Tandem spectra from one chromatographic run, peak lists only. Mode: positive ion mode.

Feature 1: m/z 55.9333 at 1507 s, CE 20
55.934	100

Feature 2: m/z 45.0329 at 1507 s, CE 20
44.012	100

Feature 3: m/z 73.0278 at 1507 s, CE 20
55.933	100

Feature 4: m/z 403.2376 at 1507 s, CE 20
120.010	14
165.947	76
184.903	14
211.896	45
221.820	14
228.233	14
236.262	14
266.904	100
273.244	14
403.238	91

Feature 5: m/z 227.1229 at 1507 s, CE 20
53.039	100
92.113	14
104.937	54
211.238	14

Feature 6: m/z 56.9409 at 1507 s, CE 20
40.968	100
42.668	100

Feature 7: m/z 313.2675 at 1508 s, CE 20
41.041	13
130.921	77
134.952	13
142.820	13
148.973	100
202.902	13
214.080	13
286.935	13
289.975	13

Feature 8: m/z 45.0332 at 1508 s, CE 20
42.422	100

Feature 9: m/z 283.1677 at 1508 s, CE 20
41.039	44
45.032	65
55.053	59
55.936	65
73.028	100
98.099	76
107.085	68
133.083	69
135.116	75
181.032	51

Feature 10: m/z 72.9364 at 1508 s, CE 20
46.583	19
55.935	100
60.101	19
60.448	19
65.440	19

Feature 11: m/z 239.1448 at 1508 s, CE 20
45.032	100
46.036	33
63.920	4
63.960	4
135.990	15
143.040	22
159.855	4
164.826	4
198.905	4
223.076	18

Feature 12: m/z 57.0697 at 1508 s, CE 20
43.214	100

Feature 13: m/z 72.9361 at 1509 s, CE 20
46.213	21
72.937	100

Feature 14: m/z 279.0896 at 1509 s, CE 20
45.034	90
56.941	60
114.983	100
115.985	52
130.977	67
131.958	53
142.977	89
160.961	72
162.965	53
176.982	58

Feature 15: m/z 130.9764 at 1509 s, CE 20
40.301	6
46.639	6
54.804	6
56.964	40
72.936	100
84.818	6
86.552	6
90.679	6
121.190	6

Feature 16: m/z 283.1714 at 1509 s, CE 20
41.037	11
44.012	15
45.033	100
55.053	14
57.070	19
69.069	10
71.085	12
81.077	12
89.059	13
222.040	7

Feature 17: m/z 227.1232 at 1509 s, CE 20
49.972	15
69.070	79
76.006	15
94.102	15
97.884	15
121.062	100
138.981	100
140.124	15
193.804	15
214.245	15

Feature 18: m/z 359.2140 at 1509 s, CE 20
43.055	52
52.038	12
58.072	29
91.006	12
115.102	12
149.904	100
164.854	12
165.086	86
300.930	25
316.038	18

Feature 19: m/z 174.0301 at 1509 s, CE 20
44.710	21
45.437	21
58.100	21
60.744	21
62.521	21
63.002	88
75.949	21
80.821	21
97.201	21
142.074	100

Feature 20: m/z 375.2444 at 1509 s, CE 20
105.866	2
133.101	4
139.949	2
255.054	14
310.784	2
312.293	8
332.359	2
346.817	2
375.246	100

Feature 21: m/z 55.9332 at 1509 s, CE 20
53.607	100

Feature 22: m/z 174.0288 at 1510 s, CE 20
65.957	20
113.949	100
115.053	93
117.887	20
138.126	20

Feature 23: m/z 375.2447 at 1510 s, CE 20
63.089	2
66.069	2
69.997	2
82.929	2
89.056	8
132.101	2
204.002	5
312.296	10
335.153	9
375.245	100

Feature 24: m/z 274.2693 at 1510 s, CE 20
44.990	19
56.942	50
57.014	19
71.068	81
99.095	19
142.051	19
156.968	27
160.988	67
194.906	88
219.099	100

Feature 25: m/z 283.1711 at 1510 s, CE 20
43.054	16
45.033	100
55.054	42
56.941	12
89.058	20
129.952	16
150.990	11
193.944	13

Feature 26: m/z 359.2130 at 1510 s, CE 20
87.949	22
93.944	22
136.167	22
166.931	100
175.069	22
203.915	75
225.204	22
230.805	22
278.919	83
359.210	62

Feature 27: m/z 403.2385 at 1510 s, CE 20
47.947	14
66.000	14
153.116	14
166.055	14
247.290	14
271.750	14
286.134	14
290.832	14
336.313	14
403.240	100

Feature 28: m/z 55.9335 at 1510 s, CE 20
44.017	10
51.375	10
55.933	100

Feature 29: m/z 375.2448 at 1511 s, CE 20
80.114	7
92.865	7
113.851	7
127.012	7
150.135	7
182.864	21
189.791	7
220.068	7
292.867	31
375.244	100

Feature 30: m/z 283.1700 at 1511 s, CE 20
41.331	5
43.053	51
45.033	100
50.082	9
55.053	19
57.070	28
62.059	21
83.081	34
104.077	19
271.004	5

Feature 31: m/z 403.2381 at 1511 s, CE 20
57.064	20
70.077	20
80.049	20
97.967	20
98.096	20
132.047	20
151.992	20
152.040	20
172.797	20
344.841	100

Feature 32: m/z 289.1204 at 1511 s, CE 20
43.020	16
43.053	100
52.072	16
56.065	16
103.960	16
128.991	79
155.145	16
178.915	82
228.233	86
270.252	68

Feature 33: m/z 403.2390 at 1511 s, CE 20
45.030	13
66.039	13
79.105	13
110.998	13
112.860	13
132.142	13
164.900	58
165.868	13
313.958	87
403.238	100

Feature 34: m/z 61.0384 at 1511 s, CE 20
43.983	100

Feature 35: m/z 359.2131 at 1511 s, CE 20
50.057	26
131.859	26
148.918	100
156.064	80
160.926	26
162.794	26
193.918	26
212.922	26
291.004	26
308.858	26

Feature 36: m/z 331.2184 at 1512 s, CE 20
55.933	92
57.072	31
102.946	33
183.908	39
192.997	30
209.935	29
212.883	42
224.954	35
225.938	29
331.221	100

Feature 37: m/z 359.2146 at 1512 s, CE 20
61.038	100
72.002	11
103.871	11
109.100	71
201.770	11
202.181	11
215.038	11
240.240	44
352.772	13
359.215	43

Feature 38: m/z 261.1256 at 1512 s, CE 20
51.939	100
55.934	91
94.941	84
99.913	21
127.918	21
130.955	21
134.063	21
166.140	21
172.814	21
182.919	88

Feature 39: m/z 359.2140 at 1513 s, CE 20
61.896	18
96.892	18
111.944	18
138.019	18
143.847	18
149.904	92
188.239	18
238.007	67
250.091	100
342.044	20

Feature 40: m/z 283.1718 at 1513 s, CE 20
45.033	100
55.052	23
57.068	35
62.809	6
65.743	6
70.854	6
73.027	36
89.058	66
156.135	31
223.166	18

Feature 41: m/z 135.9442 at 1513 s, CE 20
44.111	100
44.662	100
45.847	100
62.007	100
63.209	100
82.606	100
88.664	100
90.383	100
121.637	100
123.785	100

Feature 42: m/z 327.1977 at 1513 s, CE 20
45.033	100
49.979	5
57.934	16
61.042	25
80.091	6
80.912	5
135.991	5
146.849	5
165.796	5
215.776	5

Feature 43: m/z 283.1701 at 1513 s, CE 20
41.038	30
43.018	27
43.054	37
45.032	100
55.054	29
69.068	26
71.084	21
73.028	24
89.057	21
149.130	19

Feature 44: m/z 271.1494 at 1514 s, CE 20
43.030	13
55.934	100
61.038	43
114.923	13
120.894	13
141.963	37
149.924	50
183.235	13
221.055	13
254.239	86

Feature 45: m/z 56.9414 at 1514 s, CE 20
41.849	25
56.942	100

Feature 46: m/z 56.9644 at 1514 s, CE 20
42.865	100

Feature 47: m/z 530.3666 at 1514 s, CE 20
45.033	84
54.050	16
58.072	62
80.951	16
103.061	16
161.885	16
209.182	16
315.174	60
349.784	100
403.234	38

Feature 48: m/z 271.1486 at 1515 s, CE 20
47.972	20
77.039	89
89.060	93
100.075	77
122.015	20
125.935	20
148.938	77
194.907	100
245.955	98
254.241	95

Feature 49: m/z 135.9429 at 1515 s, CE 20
43.103	100
44.594	100
55.167	100
58.471	100
67.888	100
76.963	100
84.447	100
85.525	100
92.647	100
97.370	100

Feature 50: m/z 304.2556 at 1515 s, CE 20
41.972	14
61.028	14
63.890	14
74.933	14
82.016	14
102.109	14
112.100	14
123.948	72
159.014	100
229.950	75

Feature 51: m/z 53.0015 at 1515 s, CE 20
43.561	23
49.315	23
53.001	100

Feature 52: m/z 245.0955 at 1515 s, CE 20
43.053	58
49.826	27
56.087	27
56.941	100
80.926	27
81.198	27
81.708	27
88.233	27
91.090	27
91.977	27

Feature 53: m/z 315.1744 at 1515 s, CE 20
55.979	77
59.056	71
99.110	16
134.962	45
173.940	16
174.900	100
179.915	77
192.908	55
198.933	75
242.940	43

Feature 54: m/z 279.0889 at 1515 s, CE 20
55.934	100
56.941	69
118.941	60
133.945	47
135.942	46
142.980	43
159.974	48
175.145	53
210.003	48
220.035	92

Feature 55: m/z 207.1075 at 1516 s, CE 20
61.041	19
74.951	100
106.890	19
109.018	19
148.051	81
199.970	19

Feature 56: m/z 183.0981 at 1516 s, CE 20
40.399	90
54.772	100
55.053	90
70.213	90
97.735	90
109.730	90
119.683	100
138.743	90
151.436	90
162.958	90

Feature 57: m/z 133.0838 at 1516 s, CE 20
40.098	13
40.367	13
41.560	13
50.016	100
58.971	13
88.047	13
89.525	13
104.458	13
112.273	13
125.639	13

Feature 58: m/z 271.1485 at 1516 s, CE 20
53.939	58
57.069	48
70.995	36
109.925	45
150.922	61
165.089	86
182.984	43
239.927	36
245.962	38
254.242	100

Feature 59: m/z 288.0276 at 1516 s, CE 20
55.952	24
78.101	24
136.109	24
138.960	100
152.828	24
197.012	24
224.181	24
254.297	26
262.921	61

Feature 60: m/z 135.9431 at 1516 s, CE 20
43.485	90
44.418	90
48.287	90
48.681	90
49.716	90
51.021	100
57.560	100
73.621	90
81.240	90
122.224	100

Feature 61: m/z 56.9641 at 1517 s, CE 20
46.213	100
49.244	100
53.497	100
54.775	100

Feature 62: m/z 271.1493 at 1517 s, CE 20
45.033	100
103.908	23
117.956	23
132.047	23
150.934	95
160.799	23
175.032	23
190.059	23
254.244	74

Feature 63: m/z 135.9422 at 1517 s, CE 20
55.936	100
59.332	22
64.275	22
76.227	22
110.915	22
113.328	22

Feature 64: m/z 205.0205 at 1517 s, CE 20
53.893	12
54.025	12
55.932	22
56.964	71
62.047	12
110.122	16
163.000	51
165.860	12
187.020	100

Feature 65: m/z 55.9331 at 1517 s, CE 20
47.163	100
53.644	90

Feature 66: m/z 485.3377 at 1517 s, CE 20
43.054	100
45.037	70
57.067	59
135.078	57
164.888	37
214.892	73
316.177	47
326.855	31
359.199	53
429.905	39

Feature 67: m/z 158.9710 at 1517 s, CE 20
54.066	23
55.935	77
56.940	67
58.990	23
59.047	46
90.114	23
115.913	23
134.947	100

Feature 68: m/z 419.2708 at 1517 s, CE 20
60.060	4
61.039	17
72.968	4
128.075	4
144.810	4
164.943	4
180.064	10
181.974	16
360.783	5
419.271	100

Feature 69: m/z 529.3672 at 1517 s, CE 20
46.036	64
52.901	12
85.097	100
123.845	12
146.096	12
156.946	12
268.217	12
320.000	12
385.930	37
485.343	29

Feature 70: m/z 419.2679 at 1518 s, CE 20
43.056	70
51.947	9
58.954	9
82.072	9
126.879	9
131.081	41
194.075	62
323.857	39
348.180	31
419.265	100

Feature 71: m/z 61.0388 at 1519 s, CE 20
45.871	100

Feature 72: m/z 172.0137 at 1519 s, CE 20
45.914	100
48.816	100
57.957	100
79.577	100
85.582	100
144.040	100
167.244	100

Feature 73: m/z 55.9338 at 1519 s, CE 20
40.752	31
55.936	100

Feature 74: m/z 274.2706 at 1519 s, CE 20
43.056	100
65.998	15
70.958	66
102.951	53
152.930	63
154.946	53
154.974	42
161.091	69
177.862	32
274.274	69

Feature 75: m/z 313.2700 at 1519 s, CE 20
46.076	100
47.011	100
178.232	100
208.832	100
262.273	100
263.788	100

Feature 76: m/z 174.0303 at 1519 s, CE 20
48.077	22
51.032	22
55.934	30
56.932	100
92.878	22
96.036	22
168.190	22

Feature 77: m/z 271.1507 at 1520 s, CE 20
51.927	9
55.932	100
57.069	47
72.935	68
90.946	56
115.008	9
151.920	41
206.935	35
215.056	9
230.945	24

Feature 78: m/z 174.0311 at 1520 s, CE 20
41.751	100
47.253	100
49.154	100
56.439	100
57.341	100
62.759	100
63.746	100
84.494	100
92.220	100
102.169	100

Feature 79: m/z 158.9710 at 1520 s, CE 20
55.932	43
56.942	100
63.096	9
70.956	63
72.935	45
89.049	9
114.982	37

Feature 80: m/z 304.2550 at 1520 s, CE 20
136.046	100
144.869	100
157.979	100
210.070	100
236.049	100
277.276	100
277.752	100
278.788	100
280.868	100
291.927	100

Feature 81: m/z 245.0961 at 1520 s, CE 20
41.607	53
43.427	53
46.305	53
58.065	59
58.480	53
69.056	53
90.670	53
93.296	53
95.988	100
96.481	65

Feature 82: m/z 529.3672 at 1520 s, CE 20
43.063	10
45.034	63
61.959	10
70.989	10
120.061	56
133.083	100
404.230	26
452.778	45
473.878	37
485.334	41

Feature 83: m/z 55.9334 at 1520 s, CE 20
41.850	8
55.933	100

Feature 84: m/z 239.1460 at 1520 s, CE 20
45.033	100
116.928	11

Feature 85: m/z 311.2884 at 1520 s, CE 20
45.032	100
78.009	9
131.960	47
132.115	9
172.892	9
188.112	19
194.924	50
252.316	9
265.895	9
270.897	10

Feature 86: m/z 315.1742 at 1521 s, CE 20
53.044	93
93.859	20
103.128	20
136.039	20
159.953	77
178.918	75
183.914	98
183.959	100
255.939	95
269.950	61

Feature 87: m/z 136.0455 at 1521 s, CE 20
40.337	19
44.452	19
55.932	89
56.546	19
57.051	19
68.389	19
71.951	100
72.783	19
91.736	19
103.393	19

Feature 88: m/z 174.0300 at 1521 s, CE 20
55.933	100
74.065	10
125.000	65
129.173	10
168.857	10

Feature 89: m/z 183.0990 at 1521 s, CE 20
50.202	100
55.749	100
67.590	100
79.263	100
92.182	100
146.525	100

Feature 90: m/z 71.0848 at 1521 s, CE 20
49.668	25
55.165	25
55.915	25
55.933	100
56.320	25

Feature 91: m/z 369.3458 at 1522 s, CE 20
43.053	67
54.893	16
81.068	96
92.865	16
96.892	16
116.060	16
145.174	16
147.113	73
229.876	100
231.862	76

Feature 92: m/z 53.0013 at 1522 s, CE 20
46.247	100

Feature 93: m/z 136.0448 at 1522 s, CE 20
43.017	100
47.914	24
57.022	24
64.046	24
72.937	58
114.997	24
115.945	24
120.070	24

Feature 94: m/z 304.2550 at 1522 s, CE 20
42.038	47
70.973	47
124.079	47
128.942	63
158.194	47
173.054	47
178.211	47
197.931	47
213.932	100
214.761	47

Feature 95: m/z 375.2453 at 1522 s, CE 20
43.054	7
138.185	2
213.753	2
220.827	4
237.014	9
249.106	5
266.888	5
331.889	4
356.053	7
375.244	100

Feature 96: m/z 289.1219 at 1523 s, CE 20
69.034	93
73.026	89
97.011	63
100.959	17
178.144	17
179.950	17
187.851	17
191.859	63
216.943	67
271.203	100

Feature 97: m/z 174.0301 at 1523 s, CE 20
60.985	100
67.993	21
73.041	21
160.098	21

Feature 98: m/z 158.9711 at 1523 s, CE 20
50.293	21
51.673	21
51.865	23
52.426	21
53.154	21
55.944	100
56.941	67
65.183	21
85.467	21
99.788	21

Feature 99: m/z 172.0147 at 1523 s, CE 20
48.051	100
79.093	100
93.029	100
118.002	100
153.957	100

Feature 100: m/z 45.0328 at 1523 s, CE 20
45.271	100

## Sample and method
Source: Homo sapiens
Mass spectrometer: Bruker TIMS tof MS
Run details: material: urine; extract: untreated raw urine; factor: Metabolite peak Area; chromatography: Reversed phase; Bruker Intensity Solo 1.8 C18-2 (2.1 × 100 mm 1.8 μm 90 Å); sample source: Urine
Project: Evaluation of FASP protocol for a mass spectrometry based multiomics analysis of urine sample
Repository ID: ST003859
